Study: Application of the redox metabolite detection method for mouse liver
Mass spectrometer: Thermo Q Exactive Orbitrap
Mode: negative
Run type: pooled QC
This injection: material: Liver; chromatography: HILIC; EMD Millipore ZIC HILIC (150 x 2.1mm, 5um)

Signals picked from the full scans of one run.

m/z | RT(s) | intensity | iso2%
394.947 | 261 | 7.7e5 | -
257.971 | 261 | 6.6e5 | -
394.969 | 263 | 5.9e7 | -
91.023 | 267 | 6.7e5 | -
94.981 | 273 | 3.0e6 | -
135.972 | 273 | 6.3e5 | -
228.013 | 277 | 4.3e6 | 5
198.015 | 277 | 9.9e5 | -
272.003 | 278 | 1.9e6 | -
362.994 | 279 | 5.0e6 | 2
275.013 | 279 | 4.5e6 | -
758.971 | 279 | 1.0e6 | -
166.018 | 279 | 8.0e5 | 5
103.040 | 282 | 9.3e5 | -
94.981 | 283 | 3.0e6 | -
91.022 | 283 | 6.6e5 | -
164.072 | 294 | 2.7e6 | -
89.024 | 294 | 2.5e6 | -
243.062 | 294 | 6.2e5 | -
111.020 | 295 | 3.6e6 | -
103.040 | 295 | 1.7e6 | -
135.971 | 295 | 7.7e5 | -
89.024 | 301 | 3.1e7 | -
89.024 | 310 | 6.5e7 | -
91.022 | 312 | 6.6e5 | -
135.031 | 318 | 1.1e6 | -
221.012 | 318 | 6.2e5 | -
89.024 | 319 | 6.9e7 | 1
325.184 | 320 | 6.3e5 | 4
187.042 | 322 | 1.2e7 | 1
186.046 | 322 | 2.9e6 | 28
221.012 | 322 | 8.3e5 | -
89.024 | 325 | 5.7e7 | -
157.123 | 327 | 1.0e6 | -
89.025 | 334 | 1.3e7 | -
130.087 | 336 | 4.6e6 | -
364.991 | 336 | 2.6e6 | 8
274.000 | 336 | 6.1e5 | -
89.024 | 345 | 4.4e6 | -
135.031 | 354 | 1.9e6 | -
128.035 | 354 | 1.5e6 | -
267.073 | 357 | 6.1e6 | -
129.019 | 357 | 9.3e5 | -
91.022 | 357 | 6.2e5 | -
89.024 | 363 | 2.7e6 | -
173.009 | 364 | 5.7e5 | -
116.072 | 366 | 6.1e5 | -
187.072 | 370 | 2.1e6 | -
203.083 | 372 | 8.3e5 | -
129.019 | 373 | 1.2e6 | -
124.991 | 375 | 1.1e6 | 6
187.025 | 376 | 2.3e6 | 2
91.022 | 379 | 6.3e5 | -
257.981 | 381 | 1.4e6 | 10
394.965 | 382 | 9.4e6 | 8
306.985 | 382 | 6.2e5 | 9
129.019 | 384 | 1.3e6 | -
89.024 | 387 | 1.9e6 | -
394.965 | 390 | 6.7e6 | 8
394.965 | 396 | 9.0e6 | 8
257.981 | 396 | 1.0e6 | 10
306.985 | 396 | 5.9e5 | 6
129.019 | 399 | 2.3e6 | -
191.020 | 400 | 2.6e6 | 2
91.022 | 402 | 6.0e5 | -
151.026 | 409 | 4.5e6 | 1
91.022 | 411 | 6.0e5 | -
89.024 | 412 | 1.4e6 | -
394.965 | 417 | 3.0e6 | 1
91.022 | 420 | 6.5e5 | -
116.072 | 425 | 1.8e6 | -
105.019 | 426 | 6.6e5 | -
91.022 | 429 | 6.2e5 | -
394.965 | 431 | 6.1e6 | 8
394.965 | 436 | 3.5e6 | 8
364.991 | 436 | 6.7e5 | 9
105.019 | 437 | 1.6e6 | -
114.056 | 444 | 6.5e5 | -
394.965 | 449 | 2.1e7 | 8
257.981 | 449 | 1.8e6 | 16
306.985 | 449 | 1.6e6 | 8
153.997 | 449 | 1.5e6 | 3
283.068 | 450 | 1.2e6 | -
180.067 | 450 | 9.5e5 | -
103.004 | 459 | 5.6e5 | -
135.030 | 461 | 6.4e5 | -
394.965 | 464 | 5.3e6 | 9
226.996 | 468 | 1.8e6 | 34
394.965 | 471 | 2.1e6 | 9
167.021 | 471 | 6.2e6 | 1
103.004 | 471 | 1.1e6 | -
331.053 | 471 | 6.1e5 | -
91.022 | 471 | 6.0e5 | -
163.025 | 473 | 4.4e6 | 2
254.698 | 477 | 6.6e5 | -
91.022 | 477 | 6.5e5 | -
403.556 | 478 | 6.3e5 | -
394.965 | 478 | 5.7e5 | 8
165.041 | 480 | 2.6e6 | 1
383.115 | 482 | 8.8e5 | 5
135.030 | 483 | 2.4e7 | -
279.053 | 483 | 3.1e6 | 3
278.057 | 483 | 7.8e5 | -
316.991 | 484 | 7.8e5 | -
89.024 | 485 | 1.2e6 | -
327.057 | 486 | 6.5e5 | 4
145.014 | 486 | 2.0e6 | -
143.108 | 486 | 1.3e6 | -
245.043 | 488 | 1.1e6 | -
129.019 | 489 | 9.2e5 | -
394.965 | 492 | 1.6e6 | 7
572.081 | 494 | 8.8e5 | -
394.965 | 498 | 1.8e6 | 8
91.022 | 500 | 6.5e5 | -
129.019 | 501 | 1.3e6 | -
89.024 | 506 | 1.4e6 | -
394.965 | 506 | 1.3e6 | 10
173.009 | 506 | 7.4e5 | -
394.965 | 509 | 3.7e6 | 8
89.024 | 510 | 1.8e6 | -
139.985 | 510 | 1.1e6 | 10
101.024 | 512 | 5.7e5 | -
394.965 | 516 | 1.1e6 | -
91.022 | 518 | 7.1e5 | -
387.078 | 518 | 5.8e5 | -
195.051 | 521 | 6.4e7 | 1
383.100 | 522 | 4.8e6 | 4
399.095 | 522 | 2.7e6 | 3
394.965 | 522 | 1.8e6 | 8
382.104 | 522 | 1.2e6 | -
353.054 | 522 | 8.3e5 | -
398.099 | 522 | 6.8e5 | -
143.035 | 522 | 5.9e5 | -
165.041 | 524 | 2.1e6 | 2
179.056 | 524 | 1.7e6 | -
71.014 | 524 | 1.3e6 | -
154.062 | 525 | 3.1e6 | -
101.024 | 525 | 1.4e6 | -
367.106 | 525 | 1.2e6 | 3
664.119 | 525 | 9.1e5 | 5
161.046 | 525 | 6.7e5 | -
119.035 | 525 | 6.0e5 | -
288.120 | 527 | 1.5e6 | 1
129.019 | 527 | 1.8e6 | -
89.024 | 528 | 3.2e6 | -
94.981 | 528 | 2.8e6 | -
115.004 | 528 | 1.1e6 | -
371.083 | 530 | 2.6e6 | -
363.074 | 530 | 1.6e6 | 3
379.069 | 530 | 1.4e6 | 3
394.965 | 531 | 4.0e6 | 8
113.024 | 531 | 2.4e6 | -
87.009 | 531 | 1.1e6 | -
85.029 | 531 | 6.2e5 | -
191.020 | 533 | 3.2e6 | -
129.019 | 534 | 2.2e6 | -
367.052 | 534 | 1.9e6 | 5
147.030 | 534 | 1.3e6 | -
175.015 | 534 | 1.1e6 | -
115.004 | 536 | 7.5e6 | -
175.032 | 537 | 1.8e6 | -
88.040 | 537 | 1.7e6 | -
351.057 | 540 | 8.2e6 | 3
359.043 | 540 | 6.6e6 | -
174.017 | 540 | 5.6e6 | -
175.017 | 540 | 2.6e6 | -
171.006 | 540 | 8.5e5 | -
318.096 | 540 | 5.9e5 | 1
358.047 | 542 | 1.5e6 | -
523.091 | 542 | 7.8e5 | -
175.025 | 543 | 3.9e8 | 1
115.004 | 543 | 1.1e7 | -
94.981 | 543 | 2.7e6 | -
87.009 | 543 | 2.1e6 | -
111.009 | 543 | 6.0e5 | -
522.088 | 544 | 3.5e6 | -
471.071 | 544 | 2.5e6 | -
394.965 | 544 | 1.3e6 | -
346.056 | 545 | 2.0e7 | 2
300.040 | 545 | 7.5e6 | 6
125.007 | 548 | 5.7e5 | -
124.007 | 549 | 7.0e7 | 4
249.022 | 549 | 1.8e6 | 9
186.004 | 549 | 1.7e6 | -
271.004 | 549 | 6.4e5 | -
362.037 | 550 | 5.9e5 | -
394.965 | 552 | 1.5e6 | 8
112.986 | 552 | 5.8e5 | -
175.034 | 554 | 1.2e6 | -
145.062 | 555 | 1.1e7 | 1
127.051 | 555 | 7.5e5 | -
89.024 | 557 | 1.2e6 | -
272.089 | 557 | 1.2e6 | -
540.053 | 558 | 1.5e6 | -
456.087 | 558 | 1.3e6 | -
157.123 | 558 | 1.0e6 | -
662.104 | 559 | 2.4e6 | -
394.965 | 559 | 1.1e6 | 9
188.056 | 561 | 2.7e6 | -
394.965 | 564 | 2.3e6 | 8
331.072 | 564 | 1.2e7 | -
94.981 | 564 | 2.5e6 | -
91.022 | 569 | 6.3e5 | -
353.054 | 575 | 5.7e5 | 2
332.076 | 576 | 1.3e6 | -
110.985 | 578 | 1.3e6 | -
364.992 | 580 | 6.6e5 | 6
146.046 | 582 | 8.1e6 | 1
128.035 | 582 | 1.1e6 | -
89.024 | 584 | 8.7e5 | -
214.049 | 585 | 1.3e6 | 2
96.970 | 587 | 9.1e5 | -
503.055 | 588 | 1.6e7 | 7
89.025 | 588 | 9.7e5 | -
135.030 | 588 | 6.5e5 | -
304.061 | 589 | 1.0e7 | 1
558.066 | 589 | 2.2e6 | -
153.997 | 590 | 9.5e6 | 5
481.040 | 590 | 1.0e6 | -
143.108 | 590 | 1.0e6 | -
91.022 | 590 | 6.5e5 | -
132.030 | 591 | 1.2e6 | -
381.543 | 591 | 1.1e6 | -
182.059 | 591 | 8.2e5 | -
244.059 | 591 | 7.5e5 | -
675.073 | 592 | 6.3e5 | 13
394.966 | 594 | 7.6e6 | 8
364.992 | 594 | 9.5e5 | -
135.030 | 594 | 8.6e5 | -
306.986 | 594 | 5.5e5 | -
347.039 | 596 | 7.2e5 | -
171.007 | 597 | 3.2e7 | 1
343.021 | 597 | 5.3e6 | -
363.034 | 598 | 1.9e6 | -
381.045 | 599 | 6.8e5 | -
229.012 | 600 | 2.0e6 | 2
495.043 | 600 | 6.3e5 | 5
175.025 | 602 | 1.7e7 | 1
394.966 | 602 | 9.1e6 | 8
426.023 | 602 | 2.9e6 | -
364.992 | 602 | 2.2e6 | 8
124.007 | 602 | 1.8e6 | -
346.056 | 602 | 9.4e5 | 2
135.971 | 602 | 7.9e5 | -
306.986 | 602 | 6.9e5 | -
117.019 | 604 | 5.4e6 | 1
323.029 | 607 | 5.1e6 | 2
606.075 | 608 | 3.0e6 | 6
191.020 | 609 | 4.3e6 | 2
147.030 | 609 | 3.1e6 | -
129.019 | 609 | 2.3e6 | -
364.991 | 609 | 1.2e6 | -
302.534 | 609 | 1.1e6 | -
124.007 | 609 | 9.9e5 | -
89.024 | 609 | 9.2e5 | -
87.009 | 609 | 8.3e5 | -
209.030 | 609 | 8.1e5 | -
367.052 | 609 | 7.3e5 | -
91.022 | 611 | 6.4e5 | -
394.965 | 615 | 2.7e7 | 8
306.985 | 615 | 2.3e6 | 9
257.981 | 615 | 1.8e6 | 21
790.942 | 615 | 6.9e5 | 23
347.040 | 623 | 2.1e6 | -
115.004 | 629 | 6.1e5 | -
257.981 | 631 | 6.5e5 | -
193.035 | 633 | 1.1e6 | -
140.012 | 635 | 6.7e5 | -
394.965 | 637 | 1.8e7 | 8
133.014 | 637 | 8.2e6 | 1
306.985 | 637 | 1.4e6 | 7
115.004 | 637 | 1.0e6 | -
257.982 | 637 | 9.3e5 | 26
96.970 | 639 | 3.8e6 | -
259.022 | 639 | 2.1e6 | 2
78.959 | 639 | 6.2e5 | -
394.965 | 644 | 2.8e7 | 8
306.985 | 644 | 2.3e6 | 8
257.981 | 644 | 1.7e6 | -
790.942 | 644 | 1.1e6 | -
91.022 | 644 | 6.3e5 | -
394.966 | 650 | 1.8e7 | 8
306.986 | 650 | 1.5e6 | 9
257.982 | 650 | 1.1e6 | -
289.033 | 653 | 1.9e6 | -
423.023 | 654 | 2.8e6 | 3
422.027 | 654 | 7.3e5 | -
135.030 | 655 | 1.2e7 | -
207.015 | 655 | 3.0e6 | 2
91.022 | 657 | 5.8e5 | -
395.969 | 658 | 6.6e5 | -
565.049 | 659 | 2.3e6 | 5
362.051 | 670 | 3.0e6 | 2
94.981 | 670 | 2.0e6 | -
394.965 | 675 | 5.1e6 | 8
91.022 | 675 | 5.8e5 | -
259.022 | 677 | 3.8e6 | 2
175.025 | 685 | 2.5e6 | -
96.970 | 690 | 5.7e5 | -
89.024 | 699 | 6.6e5 | -
91.022 | 705 | 6.1e5 | -
394.966 | 707 | 2.9e6 | 9
351.057 | 707 | 7.5e5 | 4
611.147 | 710 | 6.0e6 | 9
305.069 | 710 | 2.7e6 | -
96.960 | 712 | 9.3e5 | -
122.991 | 716 | 7.3e5 | -
108.004 | 718 | 6.0e5 | -
89.024 | 720 | 6.5e5 | -
197.996 | 725 | 6.9e5 | -
152.989 | 729 | 3.9e6 | 5
122.991 | 729 | 1.8e6 | 22
219.969 | 729 | 7.7e5 | -
110.991 | 729 | 7.4e5 | -
197.987 | 731 | 1.3e8 | 4
153.997 | 731 | 1.8e7 | 4
106.996 | 731 | 2.4e6 | -
123.999 | 731 | 1.8e6 | 5
108.004 | 731 | 1.1e6 | -
151.994 | 731 | 7.8e5 | 16
198.986 | 731 | 6.8e5 | -
89.024 | 731 | 6.2e5 | -
394.966 | 734 | 9.2e6 | 8
458.903 | 734 | 1.1e6 | 52
197.996 | 734 | 9.5e5 | -
306.986 | 734 | 6.9e5 | 6
91.022 | 734 | 6.0e5 | -
94.981 | 740 | 2.0e6 | -
89.024 | 740 | 5.8e5 | -
122.991 | 742 | 7.0e5 | -
364.991 | 744 | 8.0e5 | 1
332.063 | 744 | 5.9e5 | 3
175.025 | 747 | 4.2e6 | 1
394.965 | 749 | 1.8e7 | 8
306.985 | 749 | 1.5e6 | 8
257.981 | 749 | 9.0e5 | 26
394.965 | 759 | 1.5e7 | 8
306.985 | 759 | 1.1e6 | 9
364.991 | 760 | 6.4e5 | 11
394.965 | 766 | 2.3e7 | 8
306.985 | 766 | 1.8e6 | 7
257.981 | 766 | 1.0e6 | 29
89.024 | 766 | 5.7e5 | -
143.108 | 779 | 9.1e5 | -
394.965 | 781 | 2.0e6 | -
394.965 | 800 | 1.3e6 | 9
91.022 | 801 | 5.5e5 | -
394.965 | 810 | 1.2e7 | 8
153.997 | 810 | 1.1e6 | -
306.985 | 810 | 9.2e5 | -
394.966 | 817 | 5.1e6 | 8
394.965 | 825 | 1.1e6 | -
91.022 | 830 | 5.6e5 | -
143.108 | 844 | 8.5e5 | -
394.965 | 847 | 3.0e6 | 7
175.025 | 847 | 1.7e6 | -
394.965 | 859 | 1.3e6 | 8
394.965 | 871 | 3.7e6 | 8
175.025 | 871 | 2.2e6 | -
112.986 | 877 | 5.5e5 | -
394.965 | 883 | 2.4e6 | 8
394.965 | 886 | 1.9e6 | 9
91.022 | 892 | 5.9e5 | -
394.965 | 897 | 3.3e6 | 8
175.025 | 897 | 2.8e6 | -
197.987 | 897 | 7.2e5 | 4
91.022 | 900 | 5.9e5 | -
394.965 | 904 | 3.7e6 | 8
94.981 | 906 | 1.6e6 | -
91.022 | 907 | 5.8e5 | -
112.986 | 922 | 6.7e5 | -
394.965 | 937 | 1.1e6 | 8
394.965 | 943 | 1.7e6 | 8
175.025 | 943 | 1.2e6 | -
94.981 | 948 | 1.5e6 | -
394.965 | 954 | 9.7e5 | -
94.981 | 963 | 1.5e6 | -
394.965 | 1008 | 1.5e6 | 8
143.108 | 1016 | 7.9e5 | -
143.108 | 1037 | 7.6e5 | -
394.965 | 1040 | 1.7e6 | 9
394.965 | 1049 | 1.1e6 | 9
116.928 | 1049 | 1.5e6 | -
194.906 | 1049 | 1.4e6 | -
143.108 | 1051 | 7.5e5 | -
94.981 | 1052 | 1.3e6 | -
394.966 | 1070 | 1.2e6 | 9
94.981 | 1093 | 1.4e6 | -
394.966 | 1108 | 7.2e5 | 7
394.966 | 1117 | 6.3e5 | -
394.965 | 1121 | 2.0e6 | 7
394.965 | 1129 | 7.4e5 | 9
394.965 | 1135 | 1.1e6 | 8
394.965 | 1143 | 1.0e6 | 11
394.965 | 1167 | 1.4e6 | 8
122.968 | 1173 | 6.4e5 | -
100.986 | 1177 | 1.9e6 | -
122.968 | 1180 | 8.7e5 | -
188.939 | 1182 | 7.7e5 | -
206.950 | 1182 | 5.7e5 | -
140.978 | 1183 | 8.4e5 | -
400.868 | 1186 | 1.2e6 | -
162.960 | 1186 | 1.0e6 | -
334.896 | 1186 | 8.7e5 | -
347.886 | 1186 | 5.7e5 | -
294.904 | 1187 | 6.0e5 | -
94.981 | 1188 | 1.2e6 | -
228.932 | 1189 | 1.3e6 | -
236.861 | 1230 | 1.2e6 | -
160.949 | 1232 | 1.0e6 | -
116.960 | 1235 | 3.8e6 | -
72.970 | 1239 | 1.0e6 | -
